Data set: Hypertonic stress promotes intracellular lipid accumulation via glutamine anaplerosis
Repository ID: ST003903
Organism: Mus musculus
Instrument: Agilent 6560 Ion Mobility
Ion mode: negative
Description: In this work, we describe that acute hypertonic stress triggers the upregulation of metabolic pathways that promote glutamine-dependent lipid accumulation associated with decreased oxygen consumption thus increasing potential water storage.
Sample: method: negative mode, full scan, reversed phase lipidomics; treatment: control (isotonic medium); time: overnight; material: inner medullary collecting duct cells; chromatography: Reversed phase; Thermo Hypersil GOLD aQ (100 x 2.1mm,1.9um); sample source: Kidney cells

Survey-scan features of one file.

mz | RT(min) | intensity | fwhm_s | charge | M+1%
493.4982 | 14.47 | 1.0e4 | 25 | - | -
923.6459 | 14.48 | 1.3e4 | 17 | 1 | 70
761.5167 | 14.48 | 1.2e4 | 56 | - | -
864.5733 | 14.48 | 1.2e4 | 8 | - | -
801.6094 | 14.48 | 1.1e4 | 8 | - | -
523.0167 | 14.48 | 8.8e3 | 10 | - | -
848.7737 | 14.48 | 8.1e3 | 9 | - | -
747.0427 | 14.48 | 7.7e3 | 19 | - | -
831.5959 | 14.50 | 2.1e4 | 7 | - | -
835.7426 | 14.50 | 1.1e4 | 20 | - | -
726.6237 | 14.50 | 1.1e4 | 4 | - | -
241.0073 | 14.50 | 9.1e3 | 21 | - | -
717.0411 | 14.50 | 8.0e3 | 10 | - | -
765.6972 | 14.50 | 8.0e3 | 18 | - | -
273.0097 | 14.52 | 9.6e3 | 9 | - | -
297.0013 | 14.52 | 9.1e3 | 11 | - | -
343.0055 | 14.52 | 9.1e3 | 13 | - | -
657.0408 | 14.52 | 8.1e3 | 8 | - | -
910.6260 | 14.53 | 1.3e4 | 8 | - | -
263.0011 | 14.53 | 9.8e3 | 7 | - | -
493.0196 | 14.53 | 9.5e3 | 40 | - | -
246.9998 | 14.53 | 8.9e3 | 14 | - | -
811.5314 | 14.53 | 7.9e3 | 17 | - | -
731.6902 | 14.55 | 1.8e4 | 16 | 1 | 61
239.0591 | 14.55 | 1.5e4 | 6 | - | -
661.6464 | 14.55 | 1.3e4 | 30 | - | -
313.0779 | 14.55 | 1.3e4 | 5 | - | -
298.9959 | 14.55 | 1.0e4 | 18 | - | -
176.9976 | 14.55 | 8.1e3 | 7 | - | -
224.9984 | 14.55 | 8.0e3 | 10 | - | -
231.0025 | 14.55 | 7.5e3 | 7 | - | -
649.6133 | 14.57 | 1.1e4 | 56 | - | -
776.5518 | 14.57 | 1.1e4 | 36 | - | -
639.0342 | 14.57 | 1.0e4 | 25 | - | -
165.0400 | 14.57 | 9.9e3 | 4 | - | -
371.0067 | 14.57 | 9.3e3 | 8 | - | -
317.0005 | 14.57 | 9.1e3 | 12 | - | -
877.6143 | 14.58 | 1.4e4 | 16 | - | -
507.4781 | 14.58 | 8.7e3 | 33 | - | -
875.0559 | 14.58 | 7.6e3 | 10 | - | -
775.7209 | 14.60 | 1.2e4 | 45 | - | -
381.0037 | 14.60 | 9.9e3 | 34 | - | -
244.9852 | 14.60 | 9.7e3 | 19 | - | -
565.5199 | 14.60 | 8.4e3 | 8 | - | -
273.1340 | 14.60 | 8.3e3 | 10 | - | -
579.5360 | 14.60 | 8.3e3 | 19 | - | -
245.0016 | 14.60 | 7.8e3 | 9 | - | -
279.0037 | 14.60 | 7.8e3 | 8 | - | -
903.6308 | 14.62 | 1.7e4 | 13 | 1 | 58
820.6102 | 14.62 | 1.4e4 | 34 | 1 | 64
1569.1913 | 14.62 | 8.9e3 | 8 | - | -
1475.1461 | 14.62 | 7.5e3 | 4 | - | -
768.5874 | 14.63 | 2.2e4 | 15 | 1 | 56
1458.1236 | 14.63 | 2.0e4 | 8 | 1 | 97
507.5130 | 14.63 | 1.3e4 | 25 | - | -
1544.1836 | 14.63 | 1.2e4 | 16 | - | -
691.0373 | 14.63 | 1.0e4 | 63 | - | -
757.0447 | 14.63 | 9.9e3 | 66 | - | -
565.5535 | 14.63 | 9.6e3 | 43 | - | -
317.0041 | 14.63 | 9.3e3 | 14 | - | -
1484.1378 | 14.65 | 1.6e4 | 9 | 1 | 93
1492.9217 | 14.65 | 1.1e4 | 8 | 1 | 92
806.7343 | 14.65 | 8.4e3 | 21 | - | -
821.7514 | 14.67 | 1.4e4 | 51 | 1 | 62
921.8079 | 14.67 | 8.9e3 | 43 | - | -
935.0579 | 14.67 | 7.7e3 | 5 | - | -
1460.1348 | 14.68 | 1.6e4 | 10 | 1 | 72
692.6610 | 14.68 | 1.5e4 | 16 | - | -
549.5243 | 14.68 | 1.1e4 | 119 | - | -
1510.1510 | 14.68 | 9.8e3 | 6 | 1 | 101
764.7085 | 14.68 | 9.1e3 | 7 | - | -
1534.8942 | 14.70 | 1.6e4 | 8 | 1 | 87
877.7803 | 14.70 | 1.1e4 | 99 | - | -
618.5825 | 14.72 | 1.5e4 | 6 | - | -
681.5811 | 14.72 | 1.1e4 | 5 | - | -
1519.1724 | 14.72 | 8.6e3 | 6 | - | -
773.7357 | 14.72 | 8.2e3 | 5 | - | -
673.6492 | 14.73 | 1.7e4 | 13 | 1 | 54
1016.7239 | 14.73 | 1.6e4 | 8 | 1 | 71
727.0394 | 14.73 | 9.1e3 | 36 | - | -
875.7741 | 14.73 | 9.0e3 | 50 | - | -
957.0596 | 14.73 | 7.6e3 | 7 | - | -
1488.1641 | 14.75 | 1.4e4 | 13 | 1 | 78
471.0170 | 14.75 | 1.1e4 | 41 | - | -
990.7080 | 14.77 | 2.0e4 | 8 | 1 | 62
411.0121 | 14.77 | 1.1e4 | 49 | - | -
1135.7174 | 14.77 | 9.9e3 | 11 | - | -
875.6825 | 14.78 | 1.4e4 | 9 | - | -
1463.1526 | 14.78 | 9.9e3 | 6 | - | -
722.6725 | 14.78 | 9.8e3 | 10 | - | -
1514.1785 | 14.78 | 9.1e3 | 11 | - | -
304.9975 | 14.78 | 8.6e3 | 5 | - | -
919.6274 | 14.80 | 1.6e4 | 10 | - | -
774.5607 | 14.80 | 1.5e4 | 27 | - | -
525.0251 | 14.80 | 1.1e4 | 52 | - | -
443.0151 | 14.80 | 1.1e4 | 24 | - | -
180.9900 | 14.80 | 9.3e3 | 12 | - | -
254.9869 | 14.82 | 1.1e4 | 24 | - | -
850.6049 | 14.82 | 9.5e3 | 6 | - | -
927.0593 | 14.82 | 8.0e3 | 17 | - | -
283.0017 | 14.83 | 8.6e3 | 23 | - | -
975.0612 | 14.83 | 8.1e3 | 7 | - | -
693.6630 | 14.85 | 1.1e4 | 6 | - | -
793.0471 | 14.85 | 1.0e4 | 42 | - | -
937.0589 | 14.85 | 9.6e3 | 29 | - | -
855.0518 | 14.85 | 9.3e3 | 77 | - | -
911.6502 | 14.87 | 1.9e4 | 20 | 1 | 49
415.0116 | 14.87 | 1.2e4 | 16 | - | -
321.0064 | 14.87 | 1.2e4 | 29 | - | -
284.9997 | 14.87 | 1.1e4 | 41 | - | -
877.0550 | 14.87 | 9.6e3 | 45 | - | -
861.0540 | 14.87 | 9.1e3 | 68 | - | -
910.6482 | 14.88 | 1.9e4 | 32 | - | -
783.0469 | 14.90 | 1.1e4 | 53 | - | -
244.9936 | 14.90 | 1.1e4 | 9 | - | -
303.0037 | 14.90 | 1.0e4 | 23 | - | -
898.6476 | 14.90 | 9.8e3 | 14 | - | -
857.0524 | 14.90 | 9.7e3 | 64 | - | -
929.0613 | 14.90 | 9.6e3 | 10 | - | -
263.0029 | 14.90 | 9.5e3 | 22 | - | -
491.0193 | 14.92 | 1.1e4 | 56 | - | -
1207.8030 | 14.92 | 1.0e4 | 5 | - | -
923.0583 | 14.92 | 8.5e3 | 43 | - | -
1029.0671 | 14.92 | 8.3e3 | 6 | - | -
667.5140 | 14.92 | 8.2e3 | 18 | - | -
807.7406 | 14.93 | 1.5e4 | 47 | - | -
317.0020 | 14.93 | 1.2e4 | 14 | - | -
349.0059 | 14.93 | 1.1e4 | 38 | - | -
859.7748 | 14.93 | 9.6e3 | 23 | - | -
831.7697 | 14.93 | 9.4e3 | 17 | - | -
790.7346 | 14.93 | 9.1e3 | 24 | - | -
905.0558 | 14.93 | 9.1e3 | 66 | - | -
229.1438 | 14.93 | 8.8e3 | 8 | - | -
703.6594 | 14.93 | 8.3e3 | 18 | - | -
866.5909 | 14.95 | 2.2e4 | 12 | 1 | 61
896.6459 | 14.95 | 1.7e4 | 5 | - | -
808.6632 | 14.95 | 1.6e4 | 8 | 1 | 59
922.6584 | 14.95 | 1.5e4 | 7 | 1 | 58
847.7786 | 14.95 | 1.5e4 | 102 | 1 | 60
640.5873 | 14.95 | 1.3e4 | 4 | - | -
499.0190 | 14.95 | 1.1e4 | 47 | - | -
523.0208 | 14.95 | 1.1e4 | 57 | - | -
579.5349 | 14.95 | 1.1e4 | 9 | - | -
631.0278 | 14.95 | 1.1e4 | 77 | - | -
759.7204 | 14.95 | 1.0e4 | 8 | - | -
820.7462 | 14.95 | 1.0e4 | 45 | - | -
921.0580 | 14.95 | 8.8e3 | 42 | - | -
931.0600 | 14.95 | 8.6e3 | 31 | - | -
963.8500 | 14.95 | 8.6e3 | 5 | - | -
997.0646 | 14.95 | 8.4e3 | 11 | - | -
431.0073 | 14.97 | 1.3e4 | 62 | - | -
833.7641 | 14.97 | 1.3e4 | 20 | - | -
297.0011 | 14.97 | 1.2e4 | 27 | - | -
759.0430 | 14.97 | 1.1e4 | 61 | - | -
905.8124 | 14.97 | 1.1e4 | 80 | - | -
295.0007 | 14.97 | 1.1e4 | 32 | - | -
335.0053 | 14.97 | 1.0e4 | 52 | - | -
557.0266 | 14.97 | 1.0e4 | 55 | - | -
305.0203 | 14.97 | 9.7e3 | 12 | - | -
915.0578 | 14.97 | 9.2e3 | 34 | - | -
887.0544 | 14.97 | 9.1e3 | 48 | - | -
935.0600 | 14.97 | 9.0e3 | 25 | - | -
283.0055 | 14.97 | 9.0e3 | 13 | - | -
939.0587 | 14.97 | 8.4e3 | 29 | - | -
945.0605 | 14.97 | 8.2e3 | 29 | - | -
953.0601 | 14.97 | 8.1e3 | 13 | - | -
204.9906 | 14.98 | 1.6e4 | 47 | - | -
861.7812 | 14.98 | 1.5e4 | 43 | - | -
355.0116 | 14.98 | 1.4e4 | 59 | - | -
301.0044 | 14.98 | 1.3e4 | 45 | - | -
919.8194 | 14.98 | 1.2e4 | 77 | - | -
387.0144 | 14.98 | 1.2e4 | 45 | - | -
623.0327 | 14.98 | 1.2e4 | 68 | - | -
305.0053 | 14.98 | 1.1e4 | 9 | - | -
555.0245 | 14.98 | 1.0e4 | 47 | - | -
801.0471 | 14.98 | 1.0e4 | 72 | - | -
745.0396 | 14.98 | 1.0e4 | 60 | - | -
785.0470 | 14.98 | 1.0e4 | 63 | - | -
224.9979 | 14.98 | 9.8e3 | 24 | - | -
891.0558 | 14.98 | 9.5e3 | 30 | - | -
947.0598 | 14.98 | 9.4e3 | 29 | - | -
951.0600 | 14.98 | 9.1e3 | 23 | - | -
961.8470 | 14.98 | 9.0e3 | 9 | - | -
919.0577 | 14.98 | 8.9e3 | 42 | - | -
971.0622 | 14.98 | 8.7e3 | 25 | - | -
965.0595 | 14.98 | 8.4e3 | 16 | - | -
917.0579 | 14.98 | 8.4e3 | 45 | - | -
957.0608 | 14.98 | 8.4e3 | 15 | - | -
933.8198 | 14.98 | 8.4e3 | 8 | - | -
941.0592 | 14.98 | 8.1e3 | 39 | - | -
983.0623 | 14.98 | 7.8e3 | 11 | - | -
381.0027 | 15.00 | 1.3e4 | 33 | - | -
693.0383 | 15.00 | 1.2e4 | 56 | - | -
525.0213 | 15.00 | 1.1e4 | 15 | - | -
264.9950 | 15.00 | 1.1e4 | 25 | - | -
254.9869 | 15.00 | 1.1e4 | 15 | - | -
409.0105 | 15.00 | 1.1e4 | 51 | - | -
245.0022 | 15.00 | 1.1e4 | 14 | - | -
695.0346 | 15.00 | 1.1e4 | 64 | - | -
833.0506 | 15.00 | 1.0e4 | 17 | - | -
797.0486 | 15.00 | 1.0e4 | 57 | - | -
271.1905 | 15.00 | 1.0e4 | 30 | - | -
165.0398 | 15.00 | 1.0e4 | 4 | - | -
827.0494 | 15.00 | 9.6e3 | 51 | - | -
274.9984 | 15.00 | 9.5e3 | 47 | - | -
255.0046 | 15.00 | 9.3e3 | 14 | - | -
909.0561 | 15.00 | 8.9e3 | 26 | - | -
894.9428 | 15.00 | 8.8e3 | 16 | - | -
949.0610 | 15.00 | 8.6e3 | 24 | - | -
897.0567 | 15.00 | 8.5e3 | 56 | - | -
963.0628 | 15.00 | 8.3e3 | 22 | - | -
936.6673 | 15.02 | 2.0e4 | 10 | 1 | 60
337.0073 | 15.02 | 1.3e4 | 6 | - | -
453.0149 | 15.02 | 1.2e4 | 53 | - | -
239.0588 | 15.02 | 1.2e4 | 4 | - | -
371.0101 | 15.02 | 1.2e4 | 44 | - | -
298.9943 | 15.02 | 1.1e4 | 6 | - | -
347.0052 | 15.02 | 1.1e4 | 38 | - | -
523.0245 | 15.02 | 1.1e4 | 13 | - | -
917.8183 | 15.02 | 9.7e3 | 32 | - | -
841.0514 | 15.02 | 9.3e3 | 75 | - | -
901.0558 | 15.02 | 9.3e3 | 49 | - | -
311.1691 | 15.02 | 9.2e3 | 23 | - | -
242.9892 | 15.03 | 1.5e4 | 36 | - | -
369.0057 | 15.03 | 1.4e4 | 37 | - | -
1194.9222 | 15.03 | 1.3e4 | 50 | - | -
349.0036 | 15.03 | 1.3e4 | 11 | - | -
515.0237 | 15.03 | 1.3e4 | 21 | - | -
273.0090 | 15.03 | 1.2e4 | 23 | - | -
317.0041 | 15.03 | 1.2e4 | 17 | - | -
625.0329 | 15.03 | 1.2e4 | 48 | - | -
264.9907 | 15.03 | 1.1e4 | 47 | - | -
257.0030 | 15.03 | 1.1e4 | 31 | - | -
933.0586 | 15.03 | 1.0e4 | 22 | - | -
292.9985 | 15.03 | 9.6e3 | 22 | - | -
667.0370 | 15.03 | 9.5e3 | 62 | - | -
929.0579 | 15.03 | 8.9e3 | 9 | - | -
967.0607 | 15.03 | 8.5e3 | 25 | - | -
927.0600 | 15.03 | 8.3e3 | 11 | - | -
955.0586 | 15.03 | 7.6e3 | 9 | - | -
385.0105 | 15.05 | 1.3e4 | 41 | - | -
276.9966 | 15.05 | 1.2e4 | 43 | - | -
192.9906 | 15.05 | 1.1e4 | 45 | - | -
821.0501 | 15.05 | 1.1e4 | 48 | - | -
299.0121 | 15.05 | 9.3e3 | 6 | - | -
279.0019 | 15.05 | 8.9e3 | 18 | - | -
243.1599 | 15.05 | 8.8e3 | 32 | - | -
244.9852 | 15.07 | 1.2e4 | 14 | - | -
315.0060 | 15.07 | 1.0e4 | 51 | - | -
327.0039 | 15.07 | 9.5e3 | 25 | - | -
859.0531 | 15.07 | 9.2e3 | 23 | - | -
330.9984 | 15.08 | 1.4e4 | 16 | - | -
325.0026 | 15.08 | 1.1e4 | 25 | - | -
209.0032 | 15.08 | 1.1e4 | 25 | - | -
1144.9267 | 15.08 | 1.0e4 | 43 | - | -
180.9904 | 15.08 | 9.3e3 | 7 | - | -
794.9504 | 15.08 | 8.1e3 | 8 | - | -
770.6063 | 15.10 | 2.2e4 | 13 | 1 | 51
353.0084 | 15.10 | 1.2e4 | 18 | - | -
283.0026 | 15.10 | 9.7e3 | 5 | - | -
809.6070 | 15.12 | 1.1e4 | 10 | - | -
677.6524 | 15.12 | 1.1e4 | 13 | - | -
1566.2362 | 15.13 | 1.7e4 | 9 | 1 | 95
676.6246 | 15.13 | 1.7e4 | 9 | - | -
778.7324 | 15.13 | 7.7e3 | 12 | - | -
1618.2698 | 15.15 | 1.7e4 | 7 | 1 | 105
624.5916 | 15.15 | 1.1e4 | 4 | - | -
607.5657 | 15.15 | 7.6e3 | 13 | - | -
889.8262 | 15.16 | 1.4e4 | 126 | 1 | 61
1660.2880 | 15.16 | 1.2e4 | 8 | 1 | 102
874.6664 | 15.18 | 2.2e4 | 16 | - | -
1634.2871 | 15.18 | 1.8e4 | 11 | 1 | 87
691.6916 | 15.18 | 1.5e4 | 20 | - | -
822.6370 | 15.18 | 1.2e4 | 17 | - | -
836.6235 | 15.18 | 1.1e4 | 17 | - | -
954.6367 | 15.18 | 1.1e4 | 15 | 1 | 65
891.8074 | 15.18 | 7.8e3 | 9 | - | -
928.6259 | 15.20 | 2.1e4 | 18 | 1 | 61
963.8539 | 15.20 | 8.0e3 | 17 | - | -
993.6482 | 15.20 | 7.6e3 | 13 | - | -
1579.2673 | 15.21 | 1.1e4 | 7 | 1 | 84
1647.3153 | 15.23 | 2.0e4 | 11 | 1 | 101
728.6399 | 15.23 | 1.9e4 | 6 | - | -
812.6172 | 15.25 | 1.4e4 | 11 | 1 | 57
535.5451 | 15.25 | 1.2e4 | 27 | - | -
771.6361 | 15.26 | 2.1e4 | 14 | 1 | 53
786.6033 | 15.26 | 1.3e4 | 5 | - | -
914.6707 | 15.26 | 8.9e3 | 13 | - | -
773.7377 | 15.28 | 1.8e4 | 18 | 1 | 59
1595.2768 | 15.30 | 1.5e4 | 8 | 1 | 89
703.6931 | 15.30 | 1.3e4 | 23 | - | -
817.7662 | 15.30 | 1.1e4 | 27 | - | -
593.5819 | 15.30 | 9.6e3 | 15 | - | -
1530.2149 | 15.30 | 9.3e3 | 5 | 1 | 102
935.8259 | 15.30 | 7.6e3 | 20 | - | -
945.8486 | 15.31 | 7.8e3 | 14 | - | -
850.6033 | 15.33 | 1.6e4 | 6 | 1 | 61
862.7891 | 15.33 | 9.6e3 | 37 | - | -
1404.2068 | 15.35 | 1.7e4 | 5 | 1 | 98
1505.2905 | 15.35 | 8.6e3 | 4 | 1 | 123
806.7431 | 15.35 | 7.7e3 | 11 | - | -
709.6093 | 15.36 | 2.2e4 | 10 | 1 | 51
1163.7485 | 15.36 | 1.7e4 | 43 | - | -
682.5905 | 15.36 | 1.7e4 | 8 | - | -
1479.2758 | 15.36 | 1.5e4 | 6 | 1 | 97
863.7842 | 15.36 | 1.3e4 | 94 | - | -
849.7815 | 15.36 | 1.1e4 | 65 | - | -
864.7986 | 15.36 | 7.8e3 | 5 | - | -
810.6344 | 15.38 | 1.7e4 | 16 | 1 | 58
985.0634 | 15.38 | 7.5e3 | 14 | - | -
656.5744 | 15.40 | 1.7e4 | 6 | 1 | 51
1406.2187 | 15.40 | 1.6e4 | 7 | 1 | 70
241.0087 | 15.40 | 1.3e4 | 35 | - | -
1380.2038 | 15.40 | 1.2e4 | 5 | - | -
173.0450 | 15.40 | 9.5e3 | 13 | - | -
869.6690 | 15.41 | 1.8e4 | 7 | - | -
1572.2732 | 15.41 | 1.6e4 | 13 | 1 | 55
1546.2604 | 15.41 | 1.3e4 | 9 | - | -
239.0593 | 15.41 | 1.2e4 | 4 | - | -
273.0106 | 15.41 | 1.1e4 | 12 | - | -
842.5973 | 15.43 | 1.6e4 | 40 | - | -
852.6128 | 15.43 | 1.5e4 | 8 | - | -
286.9933 | 15.45 | 1.1e4 | 14 | - | -
833.7882 | 15.45 | 9.7e3 | 6 | - | -
715.6961 | 15.48 | 1.4e4 | 9 | - | -
1164.7520 | 15.48 | 1.2e4 | 29 | - | -
285.0026 | 15.48 | 9.7e3 | 11 | - | -
790.5508 | 15.50 | 1.5e4 | 53 | - | -
617.0309 | 15.50 | 1.1e4 | 69 | - | -
413.0111 | 15.51 | 1.4e4 | 71 | - | -
264.9960 | 15.51 | 1.2e4 | 7 | - | -
294.9991 | 15.51 | 1.1e4 | 18 | - | -
735.7125 | 15.53 | 1.0e4 | 6 | - | -
894.6227 | 15.53 | 9.8e3 | 7 | - | -
259.1181 | 15.53 | 8.6e3 | 9 | - | -
1055.0689 | 15.53 | 7.9e3 | 10 | - | -
607.6001 | 15.55 | 9.3e3 | 33 | - | -
593.5840 | 15.55 | 7.8e3 | 6 | - | -
549.5592 | 15.56 | 1.3e4 | 25 | - | -
721.6694 | 15.56 | 8.1e3 | 6 | - | -
991.0647 | 15.56 | 7.8e3 | 8 | - | -
868.6063 | 15.58 | 2.2e4 | 14 | 1 | 55
669.6221 | 15.58 | 1.8e4 | 6 | - | -
231.0031 | 15.58 | 1.2e4 | 49 | - | -
393.0071 | 15.58 | 1.1e4 | 9 | - | -
230.9871 | 15.60 | 1.4e4 | 21 | - | -
337.0078 | 15.60 | 1.2e4 | 12 | - | -
796.6216 | 15.60 | 1.1e4 | 4 | 1 | 78
267.0052 | 15.60 | 1.0e4 | 12 | - | -
250.9939 | 15.60 | 1.0e4 | 10 | - | -
220.9844 | 15.60 | 8.2e3 | 16 | - | -
304.9973 | 15.63 | 1.4e4 | 11 | - | -
947.8511 | 15.63 | 9.3e3 | 31 | - | -
219.0032 | 15.63 | 9.1e3 | 12 | - | -
706.6367 | 15.65 | 2.2e4 | 9 | 1 | 54
984.7382 | 15.65 | 2.0e4 | 15 | 1 | 77
1033.0632 | 15.65 | 7.9e3 | 20 | - | -
431.0093 | 15.66 | 1.4e4 | 15 | - | -
345.0018 | 15.66 | 1.3e4 | 11 | - | -
831.7784 | 15.66 | 1.2e4 | 17 | - | -
1087.0685 | 15.66 | 7.9e3 | 4 | - | -
254.9871 | 15.68 | 1.4e4 | 30 | - | -
315.0064 | 15.68 | 1.3e4 | 44 | - | -
731.7257 | 15.70 | 1.7e4 | 11 | - | -
283.0041 | 15.70 | 1.4e4 | 41 | - | -
311.0041 | 15.70 | 9.7e3 | 27 | - | -
327.0036 | 15.71 | 1.2e4 | 41 | - | -
305.0201 | 15.71 | 1.1e4 | 11 | - | -
806.6210 | 15.71 | 1.1e4 | 16 | - | -
271.0041 | 15.71 | 9.8e3 | 8 | - | -
1041.0678 | 15.71 | 8.7e3 | 33 | - | -
798.6296 | 15.71 | 8.0e3 | 4 | - | -
772.6225 | 15.73 | 1.9e4 | 14 | 1 | 50
319.0039 | 15.73 | 1.7e4 | 8 | - | -
336.9996 | 15.73 | 1.5e4 | 6 | - | -
901.6675 | 15.73 | 1.2e4 | 12 | - | -
1027.0667 | 15.73 | 8.8e3 | 43 | - | -
771.6351 | 15.75 | 1.1e4 | 4 | - | -
266.9973 | 15.75 | 1.0e4 | 8 | - | -
271.1905 | 15.75 | 9.8e3 | 15 | - | -
833.7806 | 15.75 | 9.0e3 | 8 | - | -
1077.0619 | 15.75 | 8.0e3 | 7 | - | -
652.6236 | 15.76 | 1.5e4 | 5 | - | -
666.5089 | 15.76 | 1.4e4 | 116 | - | -
337.0270 | 15.76 | 1.0e4 | 6 | - | -
875.6584 | 15.76 | 9.1e3 | 7 | - | -
259.1179 | 15.76 | 7.7e3 | 10 | - | -
263.0022 | 15.78 | 1.2e4 | 34 | - | -
914.6665 | 15.78 | 1.0e4 | 8 | - | -
214.9951 | 15.78 | 9.2e3 | 26 | - | -
229.1436 | 15.78 | 8.1e3 | 9 | - | -
983.7308 | 15.80 | 1.5e4 | 8 | - | -
419.0165 | 15.80 | 1.4e4 | 13 | - | -
279.0023 | 15.80 | 1.2e4 | 27 | - | -
952.7358 | 15.80 | 1.1e4 | 7 | - | -
926.7089 | 15.80 | 1.1e4 | 9 | - | -
997.0638 | 15.80 | 9.0e3 | 46 | - | -
1019.0648 | 15.80 | 8.8e3 | 36 | - | -
1065.0658 | 15.80 | 7.9e3 | 16 | - | -
830.5966 | 15.81 | 1.5e4 | 54 | - | -
